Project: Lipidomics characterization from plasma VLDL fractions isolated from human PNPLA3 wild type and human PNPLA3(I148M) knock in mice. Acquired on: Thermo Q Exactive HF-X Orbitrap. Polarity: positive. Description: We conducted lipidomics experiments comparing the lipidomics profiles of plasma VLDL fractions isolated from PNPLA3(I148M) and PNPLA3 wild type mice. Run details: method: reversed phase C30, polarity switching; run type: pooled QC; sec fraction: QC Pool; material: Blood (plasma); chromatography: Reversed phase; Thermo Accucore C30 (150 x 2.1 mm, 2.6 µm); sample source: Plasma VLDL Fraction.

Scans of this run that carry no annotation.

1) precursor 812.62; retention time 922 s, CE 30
[60.48,57] / [62.68,43] / [62.82,52] / [62.86,39] / [65.35,46] / [65.36,46] /
[65.39,71] / [65.45,57] / [67.01,46] / [68.09,67] / [70.97,46] / [74.02,54] /
[77.21,51] / [77.29,55] / [124.33,41] / [125.85,43] / [131.51,44] / [148.19,45] /
[224.27,99] / [224.28,100] / [263.30,55] / [725.70,54]

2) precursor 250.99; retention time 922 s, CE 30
[55.14,77] / [56.02,75] / [57.06,98] / [58.19,81] / [62.77,77] / [65.29,84] /
[71.22,90] / [73.38,83] / [73.76,100] / [73.92,79] / [101.93,84] / [108.03,78] /
[112.90,94] / [114.14,86] / [133.86,82] / [163.21,93] / [192.99,80] / [195.02,91]

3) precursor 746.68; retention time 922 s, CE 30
[54.49,28] / [56.61,28] / [58.56,32] / [69.33,28] / [81.03,29] / [89.17,28] /
[127.39,36] / [130.67,30] / [141.26,30] / [150.29,29] / [153.79,32] / [192.14,37] /
[243.21,31] / [300.03,35] / [301.49,100] / [382.97,31] / [405.35,31]

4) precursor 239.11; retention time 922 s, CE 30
[60.57,22] / [65.53,22] / [68.24,21] / [71.04,25] / [71.14,26] / [73.80,26] /
[77.53,21] / [77.97,23] / [92.76,22] / [98.16,21] / [124.52,23] / [130.98,19] /
[145.41,22] / [198.79,27] / [206.47,22] / [222.39,100]

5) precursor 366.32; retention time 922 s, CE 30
[57.97,29] / [59.01,27] / [60.59,28] / [65.50,33] / [68.11,32] / [68.15,34] /
[74.05,31] / [75.51,28] / [91.50,34] / [106.94,31] / [133.74,34] / [133.85,27] /
[176.20,32] / [179.67,29] / [199.61,30] / [201.04,29] / [221.67,100] / [221.68,54] /
[232.70,34] / [268.54,27] / [269.61,28] / [301.48,35]

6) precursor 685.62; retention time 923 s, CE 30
[60.56,40] / [60.57,43] / [62.90,44] / [62.96,45] / [65.44,46] / [65.55,35] /
[65.81,41] / [68.14,37] / [68.18,46] / [77.30,40] / [88.59,40] / [117.36,40] /
[129.55,38] / [133.46,36] / [188.65,36] / [190.01,39] / [301.48,100] / [336.38,39] /
[466.30,42] / [558.81,39] / [604.01,41] / [624.68,37]

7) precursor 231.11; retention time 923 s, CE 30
[58.25,42] / [59.55,43] / [62.82,57] / [62.84,46] / [62.88,42] / [68.01,41] /
[68.03,47] / [68.05,50] / [68.13,44] / [73.94,46] / [73.96,43] / [77.26,53] /
[80.73,50] / [89.62,43] / [91.96,44] / [92.66,54] / [94.77,49] / [97.84,47] /
[106.46,42] / [107.57,48] / [139.28,43] / [225.66,100]

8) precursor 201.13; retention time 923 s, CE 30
[51.40,72] / [58.15,76] / [61.29,75] / [62.84,85] / [62.84,100] / [65.25,94] /
[65.38,87] / [70.82,96] / [89.20,84] / [91.86,87] / [99.57,88] / [118.50,91] /
[120.88,91] / [138.04,89] / [197.95,89]

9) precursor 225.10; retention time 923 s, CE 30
[53.15,28] / [62.95,28] / [65.49,25] / [65.51,28] / [65.64,30] / [68.07,32] /
[68.15,36] / [71.06,32] / [97.31,28] / [118.22,26] / [121.86,26] / [123.44,27] /
[142.61,25] / [145.26,29] / [151.67,26] / [158.81,29] / [194.47,27] / [222.97,100]

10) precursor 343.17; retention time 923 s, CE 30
[51.39,36] / [51.94,29] / [54.01,36] / [55.89,31] / [56.09,30] / [62.77,30] /
[62.86,28] / [65.38,28] / [68.00,30] / [68.14,34] / [70.93,37] / [74.08,30] /
[76.98,31] / [80.71,30] / [85.51,31] / [125.27,35] / [128.47,30] / [162.07,37] /
[265.91,33] / [301.48,100] / [308.17,31] / [315.31,29]

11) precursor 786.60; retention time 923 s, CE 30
[60.84,23] / [62.75,24] / [62.80,30] / [70.83,27] / [90.05,25] / [91.88,27] /
[102.10,30] / [104.93,25] / [107.44,27] / [151.08,23] / [151.57,23] / [164.08,24] /
[180.41,23] / [194.89,24] / [195.75,23] / [222.75,100] / [222.77,44] / [301.49,29] /
[377.48,24] / [404.24,26] / [473.27,24] / [563.18,26]

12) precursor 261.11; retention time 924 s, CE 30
[51.88,79] / [60.41,80] / [62.84,70] / [62.84,76] / [64.43,75] / [65.63,82] /
[68.03,87] / [68.06,76] / [70.92,79] / [73.76,100] / [74.76,89] / [75.78,73] /
[77.30,73] / [80.75,70] / [100.49,87] / [121.51,74] / [144.66,80] / [148.42,85] /
[167.33,71] / [251.11,80]

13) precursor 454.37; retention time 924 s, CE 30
[50.92,21] / [52.50,22] / [63.44,22] / [63.50,24] / [63.52,27] / [66.11,22] /
[76.02,21] / [86.70,23] / [89.36,21] / [93.79,21] / [108.49,25] / [115.29,21] /
[137.24,22] / [198.40,21] / [221.53,100] / [221.55,42] / [288.57,23] / [301.49,49] /
[367.20,26]

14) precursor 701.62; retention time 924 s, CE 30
[57.12,14] / [62.92,16] / [65.48,16] / [71.16,15] / [74.22,17] / [74.28,15] /
[75.10,14] / [80.72,18] / [81.50,14] / [84.61,16] / [85.99,18] / [93.36,15] /
[94.12,19] / [112.06,18] / [113.51,15] / [118.70,16] / [146.91,16] / [182.17,14] /
[218.62,17] / [221.09,100] / [250.63,18] / [301.49,44]

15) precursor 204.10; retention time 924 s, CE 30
[52.00,85] / [60.42,83] / [60.81,82] / [79.88,94] / [97.25,94] / [124.72,100] /
[159.82,84] / [181.90,94] / [184.68,94]

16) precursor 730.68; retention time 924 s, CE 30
[59.73,24] / [60.40,24] / [62.81,22] / [62.83,28] / [65.33,29] / [68.13,27] /
[70.88,34] / [71.17,26] / [73.92,28] / [74.20,25] / [79.14,25] / [80.63,26] /
[83.50,23] / [84.50,27] / [97.16,24] / [104.03,25] / [158.29,26] / [169.16,29] /
[172.81,28] / [301.48,100] / [487.90,31] / [669.40,30]

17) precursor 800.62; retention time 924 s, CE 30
[58.64,45] / [60.91,51] / [65.34,48] / [65.86,45] / [68.75,55] / [68.77,52] /
[70.70,62] / [82.31,45] / [89.06,48] / [94.24,47] / [135.42,57] / [211.30,57] /
[276.67,62] / [301.48,82] / [301.50,100] / [408.10,53] / [485.66,64] / [686.06,55] /
[709.31,65]

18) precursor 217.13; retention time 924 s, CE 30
[52.94,61] / [53.06,67] / [59.10,70] / [60.67,79] / [73.02,73] / [74.45,66] /
[77.29,77] / [80.85,73] / [82.07,84] / [92.12,72] / [94.45,100] / [106.16,70] /
[122.64,71] / [123.76,69] / [133.47,78] / [141.63,67] / [144.10,70]

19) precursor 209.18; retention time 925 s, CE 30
[60.34,72] / [60.96,77] / [62.88,77] / [62.88,82] / [65.43,85] / [65.45,74] /
[73.77,81] / [74.01,86] / [81.83,71] / [88.46,90] / [104.06,85] / [112.64,84] /
[126.20,71] / [138.01,100] / [146.17,79] / [148.36,71] / [156.67,76] / [166.22,69]

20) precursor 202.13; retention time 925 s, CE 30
[53.98,63] / [58.98,65] / [60.38,65] / [62.88,71] / [67.95,84] / [74.02,100] /
[75.86,72] / [84.35,75] / [84.41,80] / [125.61,79] / [128.32,62] / [130.80,68] /
[149.02,78] / [156.37,73] / [194.40,72] / [196.04,74]

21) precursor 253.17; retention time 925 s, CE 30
[56.12,16] / [65.28,17] / [65.46,16] / [74.05,19] / [74.08,19] / [77.34,15] /
[79.16,20] / [84.76,15] / [125.97,19] / [170.70,16] / [221.57,100] / [225.86,16] /
[237.43,18] / [241.01,18]

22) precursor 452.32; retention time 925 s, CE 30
[51.23,20] / [52.01,23] / [52.18,20] / [55.68,22] / [60.00,22] / [61.03,19] /
[61.94,19] / [63.45,31] / [66.85,21] / [85.26,20] / [112.23,21] / [114.61,21] /
[131.67,20] / [173.83,19] / [218.72,19] / [221.55,100] / [221.56,28] / [268.83,21] /
[271.87,26] / [292.16,23] / [301.49,34] / [364.71,21]

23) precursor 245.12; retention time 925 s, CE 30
[51.19,70] / [55.01,74] / [56.06,97] / [62.66,100] / [62.89,82] / [67.29,75] /
[73.15,86] / [74.07,97] / [77.32,90] / [109.26,80] / [123.10,86] / [124.83,83] /
[125.29,99] / [128.37,83] / [134.65,78] / [145.41,89] / [150.57,90] / [174.38,77] /
[175.46,78] / [181.94,82] / [186.73,100] / [232.76,80]

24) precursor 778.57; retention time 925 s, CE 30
[62.87,52] / [65.44,56] / [65.52,48] / [68.09,51] / [68.11,69] / [68.14,48] /
[68.14,53] / [70.98,52] / [71.06,50] / [77.32,50] / [80.85,50] / [84.27,52] /
[104.41,52] / [112.63,48] / [134.21,50] / [137.74,49] / [179.19,49] / [188.83,53] /
[224.86,100] / [247.28,51] / [587.22,52] / [675.70,52]

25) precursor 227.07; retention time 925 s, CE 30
[55.79,37] / [58.05,42] / [58.50,40] / [60.46,41] / [62.75,40] / [62.78,54] /
[65.38,38] / [65.42,46] / [77.15,43] / [97.30,45] / [107.94,41] / [119.50,43] /
[136.11,38] / [145.01,41] / [147.28,40] / [165.47,42] / [169.64,40] / [191.27,37] /
[203.99,38] / [204.88,41] / [207.09,42] / [224.81,100]

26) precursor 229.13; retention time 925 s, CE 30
[56.26,22] / [58.28,22] / [61.16,24] / [62.82,26] / [65.29,22] / [65.40,22] /
[65.48,24] / [72.59,26] / [77.35,30] / [88.43,24] / [92.63,37] / [114.36,25] /
[126.71,28] / [131.33,25] / [134.91,24] / [142.88,26] / [149.84,24] / [175.18,25] /
[176.29,28] / [190.69,25] / [221.79,100]

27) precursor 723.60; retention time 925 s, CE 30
[58.23,25] / [67.63,27] / [70.44,27] / [72.99,24] / [76.84,25] / [103.92,26] /
[115.27,23] / [135.10,30] / [153.61,27] / [162.09,23] / [173.90,25] / [193.17,30] /
[301.48,100] / [357.84,26] / [456.58,26] / [478.77,28] / [715.53,27]

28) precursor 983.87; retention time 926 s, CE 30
[70.43,33] / [72.46,28] / [73.76,28] / [80.13,34] / [92.05,33] / [94.71,33] /
[96.34,31] / [112.54,32] / [118.44,29] / [128.85,30] / [131.97,37] / [135.56,30] /
[142.82,31] / [193.48,30] / [225.60,100] / [235.29,31] / [250.01,35] / [344.53,32] /
[445.28,34] / [506.26,31] / [745.04,32] / [874.42,32]

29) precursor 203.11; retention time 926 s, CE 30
[64.89,97] / [64.89,86] / [65.94,91] / [67.55,98] / [70.47,91] / [78.48,91] /
[86.57,79] / [87.29,88] / [87.46,92] / [87.85,89] / [88.00,80] / [91.26,73] /
[112.45,79] / [136.50,88] / [141.51,89] / [148.44,90] / [153.36,88] / [169.04,100]

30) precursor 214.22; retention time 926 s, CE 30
[60.96,78] / [61.26,80] / [62.52,77] / [65.10,76] / [65.10,86] / [73.65,99] /
[73.76,77] / [90.23,90] / [92.58,91] / [93.66,84] / [101.80,78] / [112.84,99] /
[119.61,86] / [120.23,76] / [143.23,80] / [155.06,77] / [171.57,73] / [172.40,78] /
[175.37,74] / [178.96,82] / [196.02,100] / [205.16,80]

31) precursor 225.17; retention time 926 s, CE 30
[58.35,24] / [62.84,24] / [62.86,24] / [62.90,28] / [62.92,22] / [65.65,23] /
[68.06,30] / [70.90,29] / [73.51,23] / [77.23,29] / [93.41,24] / [102.10,28] /
[115.26,33] / [128.23,26] / [141.56,28] / [213.38,29] / [222.89,100]

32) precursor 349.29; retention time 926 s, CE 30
[53.77,69] / [62.77,53] / [62.81,62] / [65.38,48] / [65.40,54] / [68.04,54] /
[68.10,50] / [68.10,61] / [76.01,50] / [119.98,50] / [126.33,48] / [141.37,51] /
[144.23,48] / [177.32,49] / [197.62,49] / [206.83,64] / [223.44,47] / [223.84,48] /
[225.15,73] / [225.16,100] / [274.90,48] / [290.43,63]

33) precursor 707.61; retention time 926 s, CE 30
[51.16,42] / [56.42,44] / [58.41,54] / [65.57,48] / [68.31,61] / [71.15,71] /
[81.73,53] / [102.10,42] / [161.13,43] / [217.51,50] / [223.84,93] / [223.85,100] /
[245.75,51] / [332.23,50] / [355.41,49] / [367.52,53] / [577.32,46]

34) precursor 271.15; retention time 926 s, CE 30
[56.27,76] / [59.81,86] / [68.23,79] / [68.34,80] / [68.38,79] / [72.41,82] /
[74.30,73] / [84.66,97] / [92.90,82] / [112.81,85] / [119.14,78] / [147.10,85] /
[211.04,81] / [212.42,81] / [220.41,100] / [225.87,76] / [246.50,82]

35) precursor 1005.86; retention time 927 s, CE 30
[71.04,19] / [83.92,18] / [94.17,16] / [96.92,16] / [126.54,16] / [141.99,22] /
[221.92,100] / [272.49,16] / [301.49,28] / [358.70,16] / [394.85,16] / [704.89,19] /
[823.99,16] / [839.38,21]

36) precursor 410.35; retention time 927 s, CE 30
[50.37,58] / [58.03,49] / [62.75,54] / [62.88,56] / [65.37,59] / [65.39,48] /
[65.46,55] / [65.50,51] / [75.58,51] / [78.62,57] / [97.21,52] / [121.51,48] /
[135.29,53] / [148.45,50] / [224.56,100] / [230.42,55] / [296.46,51] / [328.40,49] /
[351.86,55] / [362.42,58] / [374.33,52]

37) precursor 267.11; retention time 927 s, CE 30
[61.22,55] / [61.62,61] / [62.82,49] / [62.85,49] / [62.97,50] / [65.33,51] /
[68.10,59] / [68.54,56] / [68.59,62] / [208.69,52] / [224.22,100] / [224.23,96] /
[226.50,54]

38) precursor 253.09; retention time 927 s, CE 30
[55.78,35] / [55.98,40] / [61.47,36] / [62.14,39] / [62.88,36] / [62.91,38] /
[62.96,40] / [70.00,45] / [70.94,46] / [77.54,38] / [78.44,44] / [82.67,38] /
[88.57,41] / [92.81,46] / [93.33,39] / [93.82,42] / [137.98,37] / [147.36,38] /
[155.22,36] / [199.10,49] / [225.33,100] / [250.21,45]

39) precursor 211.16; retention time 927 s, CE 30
[58.30,89] / [59.50,99] / [60.38,89] / [66.01,85] / [78.83,76] / [84.43,72] /
[84.45,99] / [96.23,73] / [99.41,89] / [102.03,100] / [107.46,91] / [110.37,84] /
[117.88,93] / [131.14,93] / [133.41,82] / [133.48,86] / [139.60,78] / [142.63,73] /
[143.84,75] / [159.07,84] / [188.48,88] / [208.59,86]

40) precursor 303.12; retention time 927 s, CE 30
[63.46,26] / [66.02,27] / [68.71,25] / [68.72,24] / [68.76,27] / [68.76,29] /
[68.78,25] / [76.50,25] / [77.95,28] / [78.94,25] / [91.21,29] / [91.44,26] /
[106.32,27] / [109.92,25] / [116.74,25] / [131.57,23] / [147.19,24] / [223.25,100] /
[286.42,28]

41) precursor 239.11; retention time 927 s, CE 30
[50.72,30] / [55.30,24] / [60.55,29] / [65.48,30] / [65.52,30] / [69.43,27] /
[71.08,28] / [73.10,28] / [73.89,26] / [77.28,35] / [77.36,26] / [81.46,33] /
[82.88,28] / [98.54,28] / [99.43,29] / [151.03,28] / [205.33,32] / [222.07,73] /
[222.09,100] / [225.59,33]

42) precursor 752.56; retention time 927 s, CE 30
[60.46,31] / [68.02,30] / [77.21,31] / [80.86,29] / [88.41,29] / [101.35,31] /
[104.73,35] / [127.96,37] / [137.82,29] / [164.44,30] / [204.70,38] / [210.34,29] /
[214.59,30] / [246.67,29] / [301.49,100] / [474.51,35] / [518.55,30] / [532.14,31] /
[542.45,31] / [729.67,35]

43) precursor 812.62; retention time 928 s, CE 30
[62.81,41] / [62.81,38] / [65.37,47] / [68.04,51] / [68.05,42] / [83.80,40] /
[86.88,45] / [101.22,41] / [124.28,61] / [131.22,41] / [147.22,41] / [162.26,47] /
[162.86,38] / [170.10,50] / [174.59,45] / [223.19,45] / [224.28,100] / [301.48,60] /
[315.34,44] / [809.96,48]

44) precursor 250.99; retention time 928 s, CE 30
[51.90,42] / [52.10,45] / [58.73,42] / [60.08,43] / [63.64,52] / [65.97,50] /
[65.99,47] / [68.64,45] / [68.71,48] / [68.73,56] / [68.78,42] / [70.71,43] /
[81.78,42] / [90.28,59] / [108.39,46] / [148.06,55] / [224.26,100]

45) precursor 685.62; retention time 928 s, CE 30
[52.31,42] / [53.98,36] / [60.96,41] / [62.97,47] / [65.31,34] / [65.45,42] /
[65.51,43] / [65.56,38] / [65.96,37] / [68.21,41] / [74.14,43] / [74.22,40] /
[76.43,36] / [80.88,42] / [110.68,42] / [127.24,40] / [185.47,36] / [222.38,71] /
[222.39,100] / [301.50,48]

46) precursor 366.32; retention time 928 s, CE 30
[52.00,18] / [52.28,19] / [65.47,24] / [68.14,21] / [68.21,23] / [73.76,23] /
[74.14,20] / [92.70,19] / [104.87,19] / [105.41,21] / [108.25,21] / [112.84,20] /
[113.41,23] / [146.27,20] / [176.16,21] / [206.41,22] / [221.57,19] / [221.67,100] /
[280.02,21] / [301.48,45] / [309.16,20] / [338.60,20]

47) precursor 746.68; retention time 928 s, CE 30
[63.36,35] / [71.46,34] / [77.94,39] / [77.98,39] / [81.89,34] / [111.49,37] /
[153.23,44] / [161.91,37] / [179.38,35] / [196.08,44] / [268.19,40] / [301.48,41] /
[301.50,100] / [354.75,37] / [377.11,39] / [435.53,39] / [446.03,37] / [447.37,37] /
[501.39,35] / [532.85,34] / [557.80,40] / [730.55,37]

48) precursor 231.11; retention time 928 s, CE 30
[51.55,47] / [54.77,46] / [58.25,51] / [60.14,47] / [60.72,48] / [65.31,54] /
[65.38,51] / [68.16,50] / [70.94,53] / [92.84,51] / [144.76,54] / [148.18,57] /
[188.83,50] / [225.66,100]

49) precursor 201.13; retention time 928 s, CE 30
[50.01,65] / [57.09,69] / [62.47,69] / [62.48,68] / [62.86,71] / [62.86,88] /
[62.87,100] / [65.33,83] / [65.41,61] / [68.14,77] / [102.09,78] / [104.91,75] /
[111.19,73] / [111.26,70] / [122.03,74] / [164.47,67]

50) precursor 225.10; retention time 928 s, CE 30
[51.07,89] / [52.93,75] / [62.78,88] / [62.82,75] / [63.02,89] / [65.26,77] /
[65.33,92] / [65.36,89] / [65.36,82] / [65.41,91] / [68.05,100] / [80.58,93] /
[84.48,83] / [91.88,86] / [96.61,90] / [101.90,83] / [103.72,83] / [113.69,92] /
[115.25,83] / [156.71,92] / [168.13,87] / [189.75,83]

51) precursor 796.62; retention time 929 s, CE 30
[58.63,30] / [58.80,32] / [58.95,29] / [60.36,40] / [63.62,31] / [68.43,36] /
[71.59,31] / [85.30,30] / [86.04,30] / [87.80,32] / [91.15,30] / [113.82,30] /
[142.24,29] / [172.22,27] / [190.62,31] / [247.78,35] / [257.85,30] / [301.47,37] /
[301.49,100] / [498.16,36] / [633.59,37] / [674.88,32]

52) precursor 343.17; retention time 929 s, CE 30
[51.85,41] / [54.22,49] / [65.29,42] / [65.31,42] / [68.12,58] / [70.89,48] /
[70.98,41] / [77.13,47] / [80.13,46] / [83.48,50] / [107.66,41] / [129.86,49] /
[148.08,41] / [199.03,52] / [203.59,47] / [233.00,46] / [253.58,53] / [298.69,49] /
[301.48,81] / [301.50,100]

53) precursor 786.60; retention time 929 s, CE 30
[56.22,25] / [65.27,27] / [65.65,25] / [70.90,29] / [73.99,27] / [74.37,25] /
[79.66,22] / [80.71,27] / [84.48,25] / [102.09,28] / [145.21,26] / [150.16,26] /
[167.59,24] / [172.14,25] / [173.84,30] / [198.17,28] / [204.51,27] / [218.89,27] /
[222.76,100] / [244.79,27] / [301.48,33] / [340.75,27]

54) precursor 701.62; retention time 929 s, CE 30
[58.27,21] / [64.38,22] / [64.86,21] / [65.48,22] / [68.18,25] / [77.41,21] /
[88.11,21] / [88.57,21] / [98.47,21] / [102.09,25] / [117.21,21] / [119.40,26] /
[119.55,27] / [168.51,23] / [172.21,24] / [194.96,22] / [222.58,100] / [250.33,22] /
[274.85,28] / [347.11,23] / [534.67,25] / [567.76,29]

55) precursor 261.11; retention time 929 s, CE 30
[53.32,40] / [57.49,49] / [60.48,46] / [62.84,47] / [65.32,42] / [65.39,44] /
[70.88,58] / [72.22,47] / [73.76,41] / [92.62,42] / [105.24,46] / [119.87,42] /
[135.82,41] / [139.75,40] / [171.00,41] / [185.85,50] / [190.50,43] / [202.45,41] /
[210.36,42] / [225.33,100] / [235.22,45]

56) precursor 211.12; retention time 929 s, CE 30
[52.37,92] / [54.67,97] / [79.93,92] / [81.73,89] / [84.32,100] / [114.34,93] /
[118.64,93] / [120.54,100] / [148.14,99]

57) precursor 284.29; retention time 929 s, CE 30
[63.37,53] / [63.70,46] / [68.61,50] / [68.72,51] / [68.76,51] / [115.36,49] /
[139.44,49] / [183.25,49] / [223.57,77] / [223.58,100] / [269.51,52] / [276.31,53]

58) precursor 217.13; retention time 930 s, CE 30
[52.40,65] / [62.91,78] / [65.39,60] / [65.52,78] / [68.51,68] / [70.85,75] /
[70.99,66] / [74.31,100] / [77.36,72] / [91.31,75] / [93.48,71] / [98.81,64] /
[113.82,73] / [119.61,66] / [155.05,61] / [156.98,76] / [159.45,74] / [160.26,66] /
[160.83,74] / [186.11,75] / [190.56,83] / [203.92,75]

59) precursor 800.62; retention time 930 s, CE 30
[65.50,18] / [68.22,20] / [68.22,17] / [69.73,17] / [71.07,20] / [71.09,26] /
[71.14,17] / [76.33,18] / [79.02,17] / [84.50,19] / [106.71,18] / [150.54,19] /
[160.23,21] / [191.05,17] / [221.08,100] / [224.21,17] / [301.49,35] / [321.66,17] /
[321.72,19] / [507.20,17] / [537.87,17] / [736.62,18]

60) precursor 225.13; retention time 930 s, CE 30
[52.83,13] / [54.18,12] / [56.08,12] / [60.52,13] / [60.66,12] / [62.95,14] /
[62.97,13] / [63.87,13] / [65.46,14] / [65.50,12] / [65.51,17] / [68.05,16] /
[68.22,16] / [71.09,15] / [76.71,14] / [77.38,13] / [96.34,13] / [107.24,15] /
[144.13,16] / [159.83,13] / [220.91,100]

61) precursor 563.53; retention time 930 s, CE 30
[52.33,20] / [58.01,17] / [60.56,20] / [60.99,20] / [63.46,19] / [68.92,17] /
[75.70,19] / [87.59,24] / [89.26,20] / [107.47,17] / [118.52,19] / [147.03,21] /
[151.53,25] / [160.86,19] / [206.80,20] / [220.89,36] / [220.91,100] / [299.27,20] /
[301.49,40] / [450.54,20]

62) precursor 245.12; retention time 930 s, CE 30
[62.93,35] / [65.34,33] / [65.41,40] / [65.48,49] / [68.15,39] / [68.18,53] /
[68.20,40] / [71.07,45] / [71.07,36] / [76.09,41] / [76.94,37] / [77.30,41] /
[104.52,36] / [119.56,37] / [151.31,43] / [189.77,39] / [225.40,100]

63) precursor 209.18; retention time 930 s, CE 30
[52.17,57] / [55.34,63] / [57.97,57] / [65.26,57] / [65.33,52] / [65.36,73] /
[65.45,71] / [65.47,78] / [66.83,55] / [68.07,73] / [68.15,100] / [71.02,87] /
[74.02,72] / [74.04,62] / [88.80,59] / [88.90,60] / [95.83,61] / [97.13,75] /
[99.97,70] / [117.55,68] / [168.92,67]
